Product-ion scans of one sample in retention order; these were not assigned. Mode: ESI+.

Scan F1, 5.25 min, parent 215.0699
[
{89.056, 6}
{103.010, 10}
{121.012, 5}
{129.127, 6}
{147.044, 6}
{155.087, 5}
{177.048, 6}
{177.973, 5}
{184.110, 17}
{186.053, 19}
{190.048, 7}
{191.029, 6}
{195.054, 6}
{199.105, 8}
{206.062, 8}
{212.106, 18}
{213.107, 5}
{215.071, 100}
]

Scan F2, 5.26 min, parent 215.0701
[
{98.071, 6}
{125.095, 5}
{157.098, 4}
{163.075, 5}
{177.047, 7}
{179.110, 5}
{181.080, 7}
{181.160, 4}
{184.111, 20}
{189.040, 4}
{189.111, 6}
{189.188, 5}
{189.935, 4}
{197.049, 9}
{204.064, 22}
{206.068, 11}
{212.106, 15}
{215.070, 100}
]

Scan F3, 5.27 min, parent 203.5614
[
{95.099, 50}
{109.066, 89}
{133.099, 65}
{145.101, 87}
{177.042, 77}
{183.108, 52}
{184.112, 100}
{185.126, 94}
{187.000, 45}
{187.034, 58}
{188.096, 52}
{194.916, 23}
{198.030, 93}
]

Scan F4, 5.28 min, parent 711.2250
[
{258.081, 7}
{276.090, 8}
{280.066, 10}
{298.075, 15}
{299.078, 4}
{316.086, 14}
{334.096, 17}
{336.122, 20}
{337.129, 9}
{364.109, 4}
{370.059, 4}
{388.074, 4}
{398.094, 53}
{399.091, 5}
{416.103, 100}
{417.105, 25}
{418.114, 8}
{711.226, 52}
]

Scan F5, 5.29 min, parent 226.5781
[
{97.986, 17}
{99.048, 41}
{109.104, 52}
{116.004, 34}
{141.980, 26}
{147.087, 32}
{149.091, 28}
{151.111, 26}
{158.961, 47}
{167.112, 25}
{177.047, 21}
{184.111, 41}
{195.063, 33}
{207.051, 31}
{207.139, 21}
{212.111, 67}
{213.107, 26}
{215.074, 100}
]

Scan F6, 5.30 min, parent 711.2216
[
{240.075, 6}
{280.065, 6}
{294.099, 6}
{298.073, 15}
{299.080, 4}
{316.088, 11}
{317.090, 5}
{334.097, 11}
{336.121, 25}
{337.123, 5}
{346.096, 4}
{370.058, 7}
{388.075, 6}
{398.091, 43}
{399.091, 13}
{416.101, 100}
{417.103, 17}
{711.224, 60}
]

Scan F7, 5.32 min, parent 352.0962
[
{213.113, 7}
{258.075, 6}
{268.094, 30}
{276.086, 11}
{298.071, 14}
{314.084, 12}
{316.085, 8}
{319.105, 6}
{319.132, 7}
{328.104, 25}
{333.111, 19}
{334.096, 16}
{335.104, 7}
{336.120, 100}
{336.962, 7}
{342.059, 10}
{342.115, 19}
{352.094, 52}
]

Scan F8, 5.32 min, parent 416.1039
[
{240.065, 6}
{258.076, 8}
{276.090, 10}
{280.065, 8}
{294.097, 4}
{295.104, 5}
{298.077, 12}
{314.085, 4}
{316.086, 18}
{318.080, 5}
{334.095, 34}
{335.095, 8}
{370.069, 4}
{378.086, 5}
{388.070, 11}
{398.089, 36}
{399.094, 6}
{416.100, 100}
]

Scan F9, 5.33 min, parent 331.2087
[
{149.060, 55}
{240.073, 5}
{268.099, 19}
{269.095, 4}
{276.087, 8}
{280.066, 8}
{286.105, 6}
{294.096, 6}
{298.082, 6}
{305.088, 6}
{314.086, 13}
{315.107, 4}
{316.084, 6}
{319.097, 7}
{328.105, 14}
{329.155, 4}
{329.190, 13}
{331.209, 100}
]

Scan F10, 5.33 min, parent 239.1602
[
{80.946, 56}
{96.976, 58}
{105.034, 88}
{163.074, 100}
{175.113, 70}
{177.090, 58}
{181.084, 51}
{192.041, 78}
{221.035, 46}
{222.002, 68}
{222.139, 86}
{237.115, 63}
{237.225, 97}
]

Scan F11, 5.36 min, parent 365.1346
[
{105.044, 7}
{117.092, 12}
{149.021, 6}
{157.090, 6}
{157.120, 12}
{218.954, 6}
{233.181, 6}
{236.101, 7}
{241.087, 5}
{256.060, 6}
{268.096, 6}
{273.113, 6}
{307.084, 6}
{321.932, 6}
{342.117, 5}
{349.257, 13}
{350.266, 6}
{365.133, 100}
]

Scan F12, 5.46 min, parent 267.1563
[
{105.032, 8}
{115.073, 8}
{116.081, 5}
{136.086, 8}
{167.111, 6}
{174.054, 6}
{184.114, 7}
{201.155, 6}
{207.067, 6}
{212.113, 9}
{223.059, 8}
{231.157, 13}
{243.026, 8}
{249.171, 6}
{249.234, 5}
{251.186, 29}
{265.178, 6}
{267.159, 100}
]

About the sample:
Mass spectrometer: maXis
Preparation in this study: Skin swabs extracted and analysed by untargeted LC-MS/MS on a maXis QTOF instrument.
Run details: run type: pooled QC
Study: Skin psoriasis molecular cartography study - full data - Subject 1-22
